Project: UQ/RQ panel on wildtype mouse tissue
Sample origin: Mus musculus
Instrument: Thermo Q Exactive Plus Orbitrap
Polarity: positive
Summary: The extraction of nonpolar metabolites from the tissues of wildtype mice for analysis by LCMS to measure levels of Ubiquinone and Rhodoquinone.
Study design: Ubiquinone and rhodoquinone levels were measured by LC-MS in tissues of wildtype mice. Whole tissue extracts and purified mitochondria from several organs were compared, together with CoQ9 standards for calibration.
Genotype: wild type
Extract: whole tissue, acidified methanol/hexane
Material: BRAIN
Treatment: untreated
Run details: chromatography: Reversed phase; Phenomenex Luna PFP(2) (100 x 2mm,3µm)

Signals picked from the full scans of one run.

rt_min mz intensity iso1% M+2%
1.17 853.505 3.4e4 - -
1.17 859.527 2.9e4 - -
1.17 832.491 4.6e4 - -
1.17 782.556 4.4e4 - -
1.17 801.689 3.7e4 - -
1.17 807.492 3.5e4 - -
1.17 817.539 3.3e4 - -
1.17 783.524 2.6e4 - -
1.18 828.508 5.2e4 - -
1.18 882.529 5.9e4 - -
1.18 846.475 4.1e4 - -
1.18 867.454 2.7e4 - -
1.19 808.598 7.7e4 - -
1.19 763.591 3.4e4 - -
1.19 833.490 2.5e4 - -
1.19 883.531 3.7e4 - -
1.19 902.569 2.5e4 - -
1.20 877.500 3.8e4 - -
1.20 807.501 3.4e4 - -
1.20 792.044 2.7e4 - -
1.20 615.485 2.6e4 - -
1.20 845.489 2.2e4 - -
1.20 803.588 5.9e4 - -
1.20 744.277 4.6e4 - -
1.20 856.534 3.5e4 - -
1.20 844.465 3.5e4 - -
1.21 876.499 5.8e4 - -
1.21 688.528 4.0e4 - -
1.21 838.531 3.2e4 - -
1.21 797.581 3.1e4 - -
1.21 809.589 3.0e4 - -
1.21 822.499 2.6e4 - -
1.21 777.269 3.7e4 - -
1.21 858.481 2.4e4 - -
1.21 614.481 6.2e4 - -
1.21 782.586 4.0e4 - -
1.21 853.513 3.4e4 - -
1.22 756.560 3.1e4 - -
1.22 859.533 3.1e4 - -
1.23 763.581 2.4e4 - -
